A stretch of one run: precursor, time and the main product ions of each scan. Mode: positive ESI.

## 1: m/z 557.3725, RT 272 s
masses = [270.186, 272.201, 286.181, 288.197, 271.186, 273.202, 287.184, 289.199, 284.196, 159.068, 198.089, 297.924, 298.224, 186.081, 437.894]
heights = [100.0, 89.9, 76.4, 45.1, 12.1, 11.2, 10.6, 8.8, 4.2, 3.3, 3.2, 3.0, 2.8, 2.8, 2.1]

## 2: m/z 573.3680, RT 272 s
masses = [286.180, 288.197, 289.198, 287.182, 298.215, 272.202, 159.072, 300.202, 285.202, 284.203, 172.075]
heights = [100.0, 55.7, 19.5, 17.1, 7.4, 6.7, 5.1, 4.1, 3.4, 3.2, 2.4]

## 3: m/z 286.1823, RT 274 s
masses = [159.069, 286.182, 198.092, 184.076, 175.064, 172.076, 186.086, 162.057, 158.061, 284.201, 183.069, 188.073, 199.095, 185.083, 160.075, 212.106, 176.069, 146.062]
heights = [100.0, 95.4, 53.9, 39.0, 36.4, 32.9, 25.2, 18.7, 18.4, 15.9, 14.6, 12.0, 11.1, 10.0, 9.0, 8.8, 8.3, 7.8]

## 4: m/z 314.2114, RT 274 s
masses = [314.210, 159.068, 172.076, 184.073, 175.067, 162.057, 176.066, 158.059, 188.073, 185.074, 202.087, 186.084, 212.104, 173.078, 198.089, 214.124, 199.088, 146.061]
heights = [100.0, 72.7, 36.1, 29.4, 20.6, 16.2, 15.8, 15.3, 13.7, 13.0, 8.4, 7.6, 7.6, 7.3, 7.3, 7.2, 7.0, 6.7]

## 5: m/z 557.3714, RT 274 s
masses = [270.187, 272.200, 286.182, 288.197, 271.190, 287.183, 284.199, 289.202, 273.206, 285.204, 186.092, 198.091, 159.065]
heights = [100.0, 87.0, 57.9, 29.4, 19.7, 10.8, 10.5, 10.0, 8.2, 6.2, 4.3, 3.4, 2.1]

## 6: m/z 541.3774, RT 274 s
masses = [270.187, 272.202, 271.189, 273.208]
heights = [100.0, 69.5, 16.0, 8.4]

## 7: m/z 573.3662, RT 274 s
masses = [286.180, 288.197, 287.185, 299.221, 298.219, 300.198, 284.196, 272.197, 289.206, 285.213, 273.200, 199.095, 271.201, 174.057, 257.032, 167.019, 314.193, 214.090]
heights = [100.0, 60.9, 20.9, 20.7, 18.8, 15.6, 13.0, 11.8, 10.4, 8.6, 7.0, 4.9, 4.8, 4.7, 4.7, 4.5, 4.0, 3.7]

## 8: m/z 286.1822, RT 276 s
masses = [286.181, 159.069, 175.063, 198.092, 184.075, 162.055, 172.077, 284.202, 188.071, 183.069, 158.060, 160.072, 186.084, 199.097, 212.106, 185.081, 146.060, 176.068]
heights = [100.0, 86.9, 52.6, 42.0, 37.0, 21.7, 19.9, 18.1, 13.6, 13.5, 13.0, 10.6, 9.9, 9.7, 9.2, 8.0, 6.6, 6.4]

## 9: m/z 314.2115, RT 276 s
masses = [314.213, 159.069, 184.075, 172.077, 188.073, 312.196, 158.058, 175.064, 160.077, 186.089, 210.094, 296.200, 185.083, 199.095, 189.073, 225.122, 198.092, 173.081]
heights = [100.0, 77.7, 36.4, 35.8, 27.1, 18.5, 18.3, 16.0, 14.0, 12.6, 12.5, 10.2, 9.8, 8.9, 8.4, 8.4, 8.3, 6.9]

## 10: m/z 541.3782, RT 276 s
masses = [272.202, 270.187, 271.190, 273.205]
heights = [100.0, 84.4, 15.8, 11.6]

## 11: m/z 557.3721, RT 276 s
masses = [272.202, 270.187, 286.181, 288.195, 271.191, 273.205, 284.201, 287.190, 289.201, 285.198, 198.091]
heights = [100.0, 78.0, 40.6, 37.4, 14.8, 11.7, 8.5, 7.0, 5.7, 2.9, 2.2]

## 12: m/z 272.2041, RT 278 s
masses = [272.205, 159.070, 172.078, 270.187, 184.076, 160.073, 185.083, 173.082, 186.090, 130.066, 168.082, 145.051]
heights = [100.0, 50.4, 20.6, 14.6, 10.7, 6.4, 5.4, 5.2, 4.4, 1.3, 1.3, 1.0]

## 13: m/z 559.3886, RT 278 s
masses = [272.203, 288.197, 270.184, 273.206, 289.197, 286.182, 287.181, 271.189, 298.219, 274.206]
heights = [100.0, 37.7, 15.6, 14.9, 9.0, 7.4, 2.5, 2.4, 2.3, 2.0]

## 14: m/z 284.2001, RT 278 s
masses = [198.092, 184.076, 175.064, 186.058, 159.069, 188.072, 146.062, 172.077, 174.055, 162.057, 185.083, 158.059, 284.201, 183.068, 156.080, 212.109, 240.139, 160.075]
heights = [100.0, 98.3, 69.6, 60.3, 50.2, 31.2, 22.6, 22.6, 22.1, 21.3, 21.1, 20.9, 20.1, 16.3, 14.6, 14.1, 13.8, 11.3]

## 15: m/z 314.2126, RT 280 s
masses = [314.212, 159.068, 172.077, 184.077, 175.064, 176.070, 158.061, 198.090, 160.073, 188.072, 185.084, 162.059, 296.204, 174.057, 212.109, 173.086, 216.105, 199.094]
heights = [100.0, 58.0, 38.8, 17.8, 15.8, 12.7, 12.5, 12.4, 11.5, 11.0, 10.7, 10.0, 8.9, 8.6, 7.1, 6.8, 6.5, 5.6]

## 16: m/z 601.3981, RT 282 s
masses = [314.212, 288.198, 315.214, 289.192, 159.063, 316.215, 313.189, 216.107, 312.204, 296.204, 172.075, 286.178, 300.199, 310.183, 145.126, 246.063, 184.078, 553.347]
heights = [100.0, 86.3, 15.9, 8.1, 4.8, 4.7, 4.4, 4.3, 4.3, 4.0, 3.7, 3.2, 3.0, 2.9, 2.8, 2.8, 2.4, 2.4]

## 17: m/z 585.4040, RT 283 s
masses = [298.218, 288.195, 299.218, 300.194, 296.203, 297.207, 289.196, 172.073, 285.202, 314.208, 527.346, 272.164, 378.698]
heights = [100.0, 47.9, 23.9, 12.1, 10.1, 6.0, 5.2, 3.4, 3.4, 2.7, 2.7, 2.5, 2.4]

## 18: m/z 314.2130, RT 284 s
masses = [314.212, 159.068, 172.075, 184.076, 175.064, 158.059, 296.200, 162.055, 160.074, 216.100, 174.055, 196.075, 186.092, 198.092, 188.072, 176.070, 212.107, 173.082]
heights = [100.0, 55.4, 39.9, 18.5, 18.4, 17.7, 16.3, 15.4, 12.5, 11.9, 10.7, 9.8, 9.3, 7.8, 7.7, 5.3, 5.1, 4.1]

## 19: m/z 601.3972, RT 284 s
masses = [314.211, 288.197, 315.215, 289.198, 312.200, 297.198, 316.213, 311.173, 162.053, 228.144, 183.071, 185.091, 296.205, 159.067, 314.109, 290.207, 216.104, 298.218]
heights = [100.0, 59.6, 31.2, 17.2, 10.4, 6.3, 3.5, 3.5, 3.4, 3.3, 3.2, 3.2, 3.2, 3.0, 2.8, 2.7, 2.5, 2.3]

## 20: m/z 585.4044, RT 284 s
masses = [298.216, 288.196, 299.220, 296.198, 289.197, 300.201, 297.201, 314.215, 290.203, 159.068, 419.184, 185.086, 272.220, 315.207, 476.329]
heights = [100.0, 43.5, 20.9, 20.5, 14.9, 7.9, 5.3, 4.9, 4.0, 4.0, 2.3, 2.2, 2.2, 2.1, 2.1]

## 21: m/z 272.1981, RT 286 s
masses = [159.067, 270.187, 184.074, 172.077, 175.064, 185.086, 186.081, 168.077, 173.076, 188.066, 174.094, 160.081, 132.080, 176.069, 146.057, 189.065, 130.066, 187.060]
heights = [100.0, 62.3, 48.0, 43.3, 42.6, 25.5, 18.9, 15.5, 14.3, 8.7, 7.3, 7.0, 6.6, 6.3, 6.1, 6.1, 5.8, 5.8]

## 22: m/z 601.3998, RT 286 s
masses = [314.211, 288.196, 315.216, 312.191, 289.202, 296.201, 313.200, 286.179, 211.097, 298.224, 316.216, 162.054, 199.095, 412.865, 198.089, 349.264, 146.057, 172.072]
heights = [100.0, 60.5, 20.0, 13.4, 9.1, 8.8, 8.8, 6.9, 3.8, 3.4, 3.3, 3.1, 3.1, 3.0, 2.6, 2.5, 2.4, 2.3]

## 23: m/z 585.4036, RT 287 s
masses = [298.217, 296.202, 288.196, 299.220, 297.204, 289.199, 300.197, 270.184, 314.210, 159.069, 302.214, 533.261, 173.081, 342.235]
heights = [100.0, 39.9, 27.0, 16.5, 9.7, 6.9, 5.3, 4.8, 3.8, 3.3, 2.7, 2.6, 2.5, 2.3]

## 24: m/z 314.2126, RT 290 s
masses = [314.212, 159.068, 184.075, 175.063, 172.076, 198.091, 188.072, 162.055, 158.060, 174.055, 160.074, 146.060, 185.082, 196.077, 173.080, 202.086, 176.069, 296.200]
heights = [100.0, 44.4, 23.2, 22.5, 19.2, 12.3, 12.1, 11.7, 9.5, 9.3, 8.9, 8.3, 7.5, 7.5, 7.2, 7.2, 6.2, 5.6]

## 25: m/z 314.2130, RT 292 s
masses = [314.213, 159.069, 172.076, 175.062, 184.076, 160.074, 198.091, 162.056, 158.060, 188.070, 174.056, 176.068, 296.202, 196.076, 212.107, 186.088, 216.102, 185.081]
heights = [100.0, 52.6, 26.5, 20.1, 16.3, 11.1, 11.0, 10.8, 10.3, 9.9, 7.5, 7.0, 6.1, 6.1, 5.3, 5.2, 5.0, 4.6]

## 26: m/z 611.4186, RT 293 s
masses = [298.216, 314.210, 299.223, 315.215, 297.202, 296.202, 286.171, 172.073, 173.095, 316.229, 185.095, 287.186, 409.182, 153.127, 162.097, 313.221, 336.201, 284.094]
heights = [100.0, 64.0, 19.2, 16.6, 14.5, 14.3, 8.4, 6.9, 6.9, 6.9, 6.7, 6.7, 6.1, 5.9, 5.9, 5.9, 5.7, 5.5]

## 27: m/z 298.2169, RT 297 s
masses = [298.217, 159.069, 172.076, 184.077, 185.084, 198.090, 173.084, 296.200, 186.087, 160.078, 175.066, 146.060, 183.066, 196.076, 197.084, 211.102, 168.080, 210.095]
heights = [100.0, 47.2, 23.1, 18.4, 14.8, 7.9, 7.1, 5.9, 4.3, 4.2, 2.2, 2.0, 2.0, 1.9, 1.9, 1.7, 1.6, 1.5]

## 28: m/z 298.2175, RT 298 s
masses = [298.217, 159.068, 184.076, 185.082, 172.075, 296.203, 186.090, 173.078, 168.080, 187.096, 160.072, 198.092, 199.094, 214.121, 158.060, 183.072, 210.092, 212.105]
heights = [100.0, 37.9, 24.3, 16.8, 15.6, 7.4, 6.7, 4.8, 3.9, 2.7, 2.4, 2.3, 1.8, 1.8, 1.5, 1.5, 1.5, 1.4]

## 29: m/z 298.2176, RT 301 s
masses = [298.217, 184.075, 159.069, 172.077, 185.083, 186.089, 168.082, 210.091, 198.092, 173.081, 296.201, 160.073, 158.058, 211.100, 199.097, 183.070, 200.104, 242.167]
heights = [100.0, 42.8, 37.5, 29.3, 25.0, 6.1, 5.1, 4.2, 4.1, 4.0, 3.9, 3.2, 2.1, 1.4, 1.3, 1.2, 1.2, 1.0]

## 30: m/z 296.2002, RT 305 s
masses = [184.076, 185.082, 159.067, 172.077, 168.080, 296.200, 186.090, 198.094, 210.093, 173.082, 160.076, 187.095, 291.806, 183.068, 249.243, 104.046, 156.079, 224.062]
heights = [100.0, 65.3, 48.1, 24.3, 19.1, 17.1, 15.2, 14.0, 11.2, 7.1, 5.3, 4.2, 3.9, 3.8, 3.8, 3.6, 3.3, 3.2]

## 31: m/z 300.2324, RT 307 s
masses = [300.233, 298.218, 159.068, 184.076, 172.076, 185.083, 186.090, 160.072, 173.083, 168.082, 198.091, 199.099]
heights = [100.0, 60.4, 27.8, 20.9, 17.5, 11.7, 5.2, 4.4, 3.2, 3.1, 2.5, 1.4]

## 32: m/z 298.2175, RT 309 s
masses = [298.217, 184.076, 159.069, 185.084, 172.075, 186.090, 168.084, 198.090, 173.082, 160.072, 130.068, 158.063, 214.120, 187.090]
heights = [100.0, 36.8, 25.0, 20.4, 19.6, 7.3, 6.3, 3.8, 3.4, 3.0, 2.2, 1.8, 1.4, 0.8]

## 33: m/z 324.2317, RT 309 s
masses = [324.235, 198.091, 172.075, 184.075, 159.066, 185.086, 173.079, 224.103, 199.099, 160.079, 190.029, 196.076, 183.068, 186.091, 169.085, 120.047, 261.249, 144.061]
heights = [100.0, 45.2, 25.0, 18.3, 16.6, 16.5, 12.8, 11.7, 10.0, 8.6, 6.8, 6.6, 5.7, 5.1, 4.6, 4.3, 4.3, 3.5]

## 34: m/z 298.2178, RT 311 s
masses = [298.219, 184.077, 159.069, 172.077, 185.084, 168.082, 186.090, 160.073, 198.093, 173.082, 214.128, 158.063, 146.065, 200.108, 187.094]
heights = [100.0, 44.7, 41.0, 23.6, 20.6, 7.3, 7.1, 5.2, 4.3, 3.4, 1.7, 1.6, 1.3, 1.0, 0.9]

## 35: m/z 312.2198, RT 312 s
masses = [198.093, 175.063, 188.074, 159.067, 312.222, 172.076, 184.078, 174.056, 146.062, 186.055, 162.055, 160.071, 185.083, 310.216, 202.091, 226.123, 147.066, 212.105]
heights = [100.0, 92.9, 92.2, 77.6, 76.4, 63.7, 61.8, 59.6, 38.5, 35.1, 33.9, 32.0, 30.4, 27.0, 26.7, 23.9, 22.7, 22.0]

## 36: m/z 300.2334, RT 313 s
masses = [300.234, 298.218, 159.069, 184.076, 172.076, 185.082, 186.090, 173.082, 160.072, 168.083, 198.092, 228.135]
heights = [100.0, 54.6, 31.6, 26.0, 19.7, 14.0, 6.2, 4.2, 4.0, 3.2, 3.0, 1.2]

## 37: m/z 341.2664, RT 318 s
masses = [159.069, 198.089, 184.073, 188.067, 158.062, 324.231, 175.063, 172.074, 160.076, 244.134, 196.077, 296.288, 162.050, 176.073, 254.145, 312.230, 224.100, 202.086]
heights = [100.0, 38.8, 29.5, 29.2, 26.8, 21.3, 20.5, 19.9, 19.7, 19.4, 19.1, 18.8, 18.3, 17.5, 17.5, 15.3, 14.2, 13.1]

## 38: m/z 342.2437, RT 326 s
masses = [342.243, 159.068, 172.075, 340.231, 184.077, 186.091, 324.236, 244.130, 188.072, 175.060, 162.058, 200.104, 160.077, 176.066, 214.113, 198.091, 325.234, 146.063]
heights = [100.0, 26.6, 14.7, 10.6, 9.2, 8.7, 6.5, 4.7, 4.0, 3.8, 3.7, 3.7, 3.5, 3.4, 3.4, 3.3, 3.0, 2.9]

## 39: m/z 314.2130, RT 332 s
masses = [314.216, 175.065, 312.193, 186.055, 188.067, 146.061, 189.079, 176.074, 159.068, 174.054, 200.071, 202.080, 133.049, 86.096, 199.068, 160.075, 172.090, 187.053]
heights = [100.0, 48.9, 21.5, 21.2, 13.7, 11.6, 10.4, 9.4, 9.2, 9.2, 7.6, 7.5, 7.2, 6.6, 6.3, 5.7, 5.2, 5.2]

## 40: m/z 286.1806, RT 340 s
masses = [286.180, 186.055, 175.063, 188.071, 214.090, 202.088, 176.066, 201.086, 189.074, 183.071, 146.059, 159.069, 200.077, 213.065, 172.076, 174.058, 209.074, 227.115]
heights = [100.0, 63.8, 51.8, 19.1, 9.6, 9.5, 8.3, 8.0, 6.5, 5.7, 5.4, 4.8, 4.7, 4.5, 4.4, 4.2, 3.8, 3.8]

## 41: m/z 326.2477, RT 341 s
masses = [326.249, 184.075, 172.073, 146.027, 185.084, 159.064, 190.031, 186.090, 273.129, 202.890, 168.083, 160.070, 268.165, 158.064, 227.115, 191.034, 286.290, 318.216]
heights = [100.0, 49.9, 33.7, 33.2, 28.7, 16.2, 13.3, 11.3, 10.3, 9.3, 8.1, 7.9, 7.9, 6.9, 6.4, 6.1, 6.1, 6.1]

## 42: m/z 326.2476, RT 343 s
masses = [326.251, 186.087, 172.074, 185.080, 159.063, 184.077, 190.035, 287.218, 324.234, 162.056, 217.081, 255.124, 110.971, 120.046, 208.015, 85.015, 198.103, 199.095]
heights = [100.0, 28.2, 26.8, 23.2, 20.7, 19.3, 11.3, 11.0, 10.2, 8.8, 8.8, 8.6, 8.0, 8.0, 8.0, 6.9, 6.9, 6.9]

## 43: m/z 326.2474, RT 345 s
masses = [326.243, 159.068, 184.076, 198.090, 172.071, 185.082, 146.030, 178.027, 160.082, 94.065, 180.048, 203.126, 120.053, 190.035, 188.072, 274.274, 235.080, 98.056]
heights = [100.0, 38.6, 31.5, 28.5, 17.5, 15.4, 9.2, 7.3, 6.7, 6.3, 6.3, 6.3, 5.8, 5.8, 5.4, 5.4, 5.2, 4.8]

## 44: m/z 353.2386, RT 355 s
masses = [172.075, 186.091, 159.076, 100.074, 146.844, 219.184, 173.086, 156.083, 185.078, 201.160, 351.280, 220.176, 242.160, 181.085, 198.102, 254.239]
heights = [100.0, 43.2, 29.6, 20.4, 20.4, 16.7, 16.1, 14.8, 14.8, 14.8, 14.8, 14.2, 14.2, 13.0, 13.0, 12.3]

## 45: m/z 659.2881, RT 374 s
masses = [659.285, 370.274, 282.078, 289.003, 583.234, 260.147, 335.208, 280.186, 552.253, 316.241, 344.243]
heights = [100.0, 8.4, 6.1, 6.1, 5.9, 5.2, 5.2, 5.0, 4.8, 4.3, 4.3]

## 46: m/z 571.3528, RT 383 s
masses = [286.179, 175.061, 553.339, 313.092, 569.535, 352.115, 266.154, 296.196, 284.169, 268.171, 269.178, 411.210, 270.183, 300.090, 174.060, 554.351, 369.170, 215.182]
heights = [100.0, 38.6, 34.8, 19.9, 16.7, 15.8, 14.6, 14.6, 14.3, 14.0, 14.0, 13.5, 13.2, 12.9, 12.6, 12.3, 10.8, 10.5]

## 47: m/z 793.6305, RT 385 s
masses = [250.177, 221.175, 406.326, 360.322, 266.172, 362.305, 409.149, 178.118, 222.183, 206.155, 179.125, 192.135, 288.203, 454.211, 108.050, 248.154, 164.107, 407.324]
heights = [100.0, 63.9, 63.2, 32.1, 26.6, 16.3, 15.4, 15.3, 13.8, 10.6, 10.2, 8.6, 7.9, 7.4, 6.6, 6.6, 6.1, 5.9]

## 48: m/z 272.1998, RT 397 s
masses = [270.184, 184.080, 185.078, 172.071, 159.071, 160.066, 175.062, 182.063, 168.083, 186.072, 187.055, 188.072, 201.078, 173.082, 190.097, 200.085, 270.319, 198.094]
heights = [100.0, 51.4, 48.6, 41.7, 40.6, 23.2, 18.2, 15.1, 13.9, 13.9, 12.7, 12.7, 12.7, 10.8, 10.4, 9.7, 9.7, 9.3]

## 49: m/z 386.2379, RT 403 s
masses = [324.328, 325.344, 384.338, 343.262, 272.252, 338.343, 212.201, 149.123, 93.072, 163.153]
heights = [100.0, 15.6, 12.0, 10.7, 9.1, 7.6, 7.0, 6.5, 5.7, 5.5]

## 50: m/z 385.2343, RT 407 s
masses = [324.323, 325.328, 85.103, 189.158, 382.325, 83.092, 279.269, 81.071, 348.334, 383.314, 283.278, 322.322, 288.180]
heights = [100.0, 14.6, 10.6, 9.1, 9.1, 8.9, 7.1, 6.9, 6.6, 6.6, 6.3, 6.3, 5.7]

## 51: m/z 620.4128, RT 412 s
masses = [620.406, 228.135, 409.272, 355.209, 522.191, 276.146, 366.140, 453.350, 144.076, 396.301, 359.293, 583.249, 378.206]
heights = [100.0, 7.2, 6.8, 6.1, 6.1, 5.6, 5.4, 5.4, 5.0, 5.0, 4.5, 4.5, 3.8]

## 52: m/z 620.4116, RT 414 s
masses = [620.420, 260.157, 285.095, 181.050, 308.133, 600.385, 339.224, 310.128, 180.074, 250.170, 313.098, 286.172, 570.315, 322.072, 574.494, 481.296, 233.150, 617.412]
heights = [100.0, 20.4, 11.2, 10.5, 10.2, 9.3, 8.9, 8.6, 8.3, 8.0, 8.0, 7.7, 7.7, 7.3, 7.0, 6.4, 6.1, 4.5]

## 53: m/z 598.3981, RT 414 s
masses = [598.403, 596.292, 175.059, 288.211, 563.395, 296.196, 188.090, 315.233, 258.147, 270.190, 273.200, 123.111, 244.173, 420.308, 226.953, 286.174, 137.131, 278.908]
heights = [100.0, 14.9, 8.1, 6.3, 6.1, 5.2, 4.9, 4.9, 4.3, 4.3, 4.3, 4.1, 4.1, 4.1, 4.0, 4.0, 3.9, 3.9]

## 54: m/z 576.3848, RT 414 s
masses = [576.389, 288.192, 537.307, 286.179, 573.409, 188.073, 419.289, 515.369, 522.615, 80.076, 302.171, 272.158, 299.136, 457.339, 289.210, 326.157, 163.146, 333.176]
heights = [100.0, 10.9, 10.4, 8.7, 7.2, 6.0, 5.9, 5.9, 5.9, 5.2, 5.2, 4.9, 4.9, 4.7, 4.5, 4.5, 4.4, 4.4]

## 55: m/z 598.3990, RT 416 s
masses = [598.400, 596.288, 215.089, 270.173, 330.221, 144.084, 544.254, 220.119, 581.357, 563.358, 212.154, 232.138, 321.122, 566.333, 186.050, 260.155, 322.117, 417.307]
heights = [100.0, 12.7, 11.2, 8.9, 7.8, 7.6, 7.6, 7.0, 6.5, 6.3, 6.1, 5.5, 5.3, 5.3, 5.1, 5.1, 5.1, 5.1]

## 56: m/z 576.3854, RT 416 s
masses = [576.384, 537.309, 89.058, 286.189, 288.185, 144.076, 324.225, 174.086, 110.107, 287.197, 289.155, 302.186, 368.143, 353.122, 133.086, 485.372, 107.065, 431.355]
heights = [100.0, 15.7, 9.4, 8.5, 8.1, 7.0, 5.3, 4.7, 4.5, 4.5, 4.2, 4.2, 4.2, 4.0, 3.8, 3.8, 3.4, 3.2]

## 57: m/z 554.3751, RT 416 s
masses = [554.368, 551.648, 552.338, 271.180, 67.019, 255.073, 296.188, 80.945, 297.286, 95.081, 272.195, 298.342, 333.181, 340.318, 314.226, 439.242, 483.377, 547.366]
heights = [100.0, 13.2, 11.1, 8.8, 8.3, 8.3, 8.3, 7.5, 7.5, 7.2, 7.2, 7.2, 7.2, 6.7, 6.2, 6.2, 6.2, 6.2]

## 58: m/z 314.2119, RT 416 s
masses = [314.211, 188.072, 175.061, 312.357, 200.067, 197.083, 146.056, 135.080, 217.028, 184.073, 312.207, 138.125, 260.158, 163.056, 252.139, 258.157, 260.055, 159.066]
heights = [100.0, 48.7, 42.7, 29.2, 21.9, 20.9, 18.5, 17.9, 17.9, 17.6, 16.2, 13.6, 10.9, 10.3, 10.3, 10.3, 10.3, 9.9]

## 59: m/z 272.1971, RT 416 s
masses = [159.069, 270.187, 184.075, 175.062, 188.069, 186.058, 185.082, 173.086, 270.320, 172.065, 214.090, 200.067, 213.112, 202.092, 174.052, 258.198, 158.064, 228.154]
heights = [100.0, 92.2, 60.7, 33.9, 24.1, 23.7, 21.4, 16.7, 16.7, 16.3, 14.8, 13.6, 13.6, 13.2, 12.4, 10.9, 10.1, 10.1]

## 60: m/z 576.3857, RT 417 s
masses = [576.383, 537.305, 538.313, 258.146, 302.208, 234.016, 572.309, 478.250, 344.159, 445.192, 447.260, 573.438, 531.466, 425.313, 515.396, 356.146, 556.389, 543.227]
heights = [100.0, 18.2, 15.1, 5.4, 4.8, 4.5, 4.5, 4.2, 4.0, 3.9, 3.9, 3.9, 3.6, 3.4, 3.3, 3.1, 3.1, 3.0]

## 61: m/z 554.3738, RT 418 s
masses = [554.370, 551.630, 340.330, 551.381, 286.188, 341.316, 172.073, 168.075, 509.006, 283.285, 209.092, 400.206, 211.153, 239.143, 316.229, 133.093, 552.455, 243.112]
heights = [100.0, 6.7, 5.0, 5.0, 4.6, 4.3, 3.6, 3.5, 3.4, 3.2, 3.1, 3.0, 3.0, 3.0, 2.9, 2.7, 2.7, 2.6]

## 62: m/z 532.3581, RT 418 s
masses = [532.360, 112.082, 290.305, 353.241, 377.211, 197.183, 329.225, 165.162, 190.132, 303.172, 490.426, 347.170, 439.388, 280.164, 403.182, 530.444, 254.157, 275.130]
heights = [100.0, 7.3, 6.7, 6.7, 6.5, 5.8, 5.8, 5.6, 5.6, 5.6, 5.6, 5.4, 5.4, 5.0, 5.0, 4.9, 4.7, 4.5]

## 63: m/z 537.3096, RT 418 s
masses = [537.307, 260.157, 286.181, 186.067, 289.165, 198.088, 223.127, 300.200, 534.380, 270.194, 260.016, 277.174, 316.240, 284.195, 249.001, 497.225, 518.381, 497.396]
heights = [100.0, 11.3, 10.7, 9.1, 8.8, 8.5, 8.0, 8.0, 8.0, 7.4, 6.9, 6.9, 6.9, 6.3, 5.8, 5.5, 5.5, 5.2]

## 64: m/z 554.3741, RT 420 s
masses = [554.372, 551.640, 283.269, 288.192, 272.199, 172.081, 340.317, 286.181, 260.157, 396.745, 497.083, 123.110, 149.100, 193.123, 270.179, 298.234, 295.190, 252.139]
heights = [100.0, 41.9, 25.2, 19.9, 18.9, 15.6, 14.3, 13.6, 13.0, 13.0, 13.0, 12.6, 12.0, 12.0, 11.6, 11.3, 10.3, 10.0]

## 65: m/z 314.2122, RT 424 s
masses = [188.072, 175.065, 312.372, 186.055, 189.091, 176.068, 147.066, 119.078, 174.060, 121.096, 184.077, 240.140, 159.065, 225.084, 246.844, 118.064, 146.060, 172.073]
heights = [100.0, 59.3, 50.5, 34.6, 31.9, 30.8, 26.9, 23.1, 22.5, 18.1, 18.1, 18.1, 17.0, 17.0, 16.5, 15.9, 15.4, 15.4]

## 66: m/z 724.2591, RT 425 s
masses = [683.232, 685.229, 684.234, 667.195, 686.235, 415.111, 669.210, 333.035, 399.075, 627.158, 433.112, 359.052, 383.070, 416.114, 722.347, 668.206, 261.168, 721.349]
heights = [100.0, 38.5, 23.1, 12.3, 11.2, 8.1, 5.9, 5.1, 5.1, 4.7, 4.7, 4.3, 4.0, 3.7, 3.3, 3.3, 3.0, 2.8]

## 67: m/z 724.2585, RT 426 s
masses = [683.235, 685.235, 684.240, 667.208, 721.356, 279.122, 686.233, 668.215, 415.112, 669.213, 351.054, 399.086, 335.023, 349.050, 353.051, 433.120, 583.543, 722.360]
heights = [100.0, 50.6, 39.1, 20.5, 7.7, 7.6, 7.3, 7.1, 6.7, 6.6, 5.2, 5.1, 4.8, 4.8, 4.7, 4.7, 4.7, 4.7]

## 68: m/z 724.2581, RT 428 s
masses = [683.233, 685.233, 684.236, 667.199, 686.238, 359.045, 669.209, 685.430, 415.116, 668.214, 241.190, 367.068, 360.046, 333.040, 686.435, 405.106, 341.046, 413.265]
heights = [100.0, 41.4, 26.9, 12.5, 10.9, 9.7, 9.1, 6.9, 6.1, 5.6, 4.6, 4.2, 4.1, 3.8, 3.1, 3.0, 2.9, 2.9]

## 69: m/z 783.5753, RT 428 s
masses = [393.296, 413.265, 414.268, 394.302, 391.284, 415.258, 147.006, 260.176, 277.186, 557.901, 633.197, 392.290, 408.500, 607.401, 198.969, 455.419, 224.138, 455.297]
heights = [100.0, 78.5, 18.4, 14.0, 8.8, 5.5, 4.6, 4.6, 4.6, 4.2, 3.7, 3.6, 3.6, 3.5, 3.4, 3.4, 3.3, 3.2]

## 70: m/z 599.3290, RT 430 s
masses = [599.326, 260.164, 261.170, 286.175, 312.200, 262.170, 311.292, 315.221, 287.207, 313.097, 271.191, 333.216, 413.241, 565.362, 175.054, 244.187, 258.141, 417.237]
heights = [100.0, 29.9, 8.4, 7.8, 3.5, 3.2, 3.2, 2.8, 2.7, 2.6, 2.4, 2.3, 2.2, 2.2, 2.1, 2.0, 2.0, 2.0]

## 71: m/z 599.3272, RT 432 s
masses = [599.328, 260.166, 261.162, 286.183, 328.197, 287.186, 270.190, 258.152, 574.721, 288.198, 313.192, 495.153, 304.195, 408.242, 175.062, 330.216, 315.210, 342.235]
heights = [100.0, 19.5, 2.3, 2.3, 1.6, 1.6, 1.4, 1.3, 1.3, 1.2, 1.2, 1.0, 1.0, 1.0, 0.9, 0.9, 0.9, 0.9]

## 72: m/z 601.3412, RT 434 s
masses = [601.338, 599.323, 260.166, 287.204, 286.182, 598.898, 599.584, 232.099, 235.049, 261.170, 561.352, 288.158, 439.228, 309.128, 250.179, 396.187, 228.144, 315.130]
heights = [100.0, 18.4, 3.2, 2.2, 1.9, 1.9, 1.7, 1.6, 1.6, 1.4, 1.2, 1.2, 1.1, 1.1, 1.0, 1.0, 0.9, 0.9]

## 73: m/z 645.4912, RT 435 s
masses = [645.491, 601.339, 602.347, 618.589, 641.531, 619.350, 632.490, 603.338, 276.199, 304.206, 228.096, 495.294, 604.324, 175.071, 236.225, 312.319, 363.218, 259.161]
heights = [100.0, 69.3, 28.5, 8.4, 7.1, 7.0, 5.9, 4.6, 4.5, 4.5, 4.0, 3.9, 3.7, 3.6, 3.6, 3.6, 3.4, 3.3]

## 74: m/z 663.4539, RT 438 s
masses = [495.266, 551.330, 439.205, 607.393, 383.139, 552.336, 496.272, 440.206, 608.394, 384.143, 327.078, 307.116, 497.276, 147.118, 385.155, 553.343, 609.404, 522.630]
heights = [100.0, 81.2, 61.1, 39.6, 37.2, 27.7, 23.0, 19.0, 16.3, 15.7, 10.4, 7.8, 6.4, 3.8, 3.4, 3.4, 2.8, 2.7]

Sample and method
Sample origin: Pseudomonas aeruginosa
Acquired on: microTOF LC
Study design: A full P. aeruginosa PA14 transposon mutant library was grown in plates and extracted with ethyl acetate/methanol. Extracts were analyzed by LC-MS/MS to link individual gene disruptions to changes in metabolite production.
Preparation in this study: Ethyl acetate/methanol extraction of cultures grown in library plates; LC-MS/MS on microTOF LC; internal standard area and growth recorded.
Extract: ethyl acetate/methanol
Strain: PA14
Genotype: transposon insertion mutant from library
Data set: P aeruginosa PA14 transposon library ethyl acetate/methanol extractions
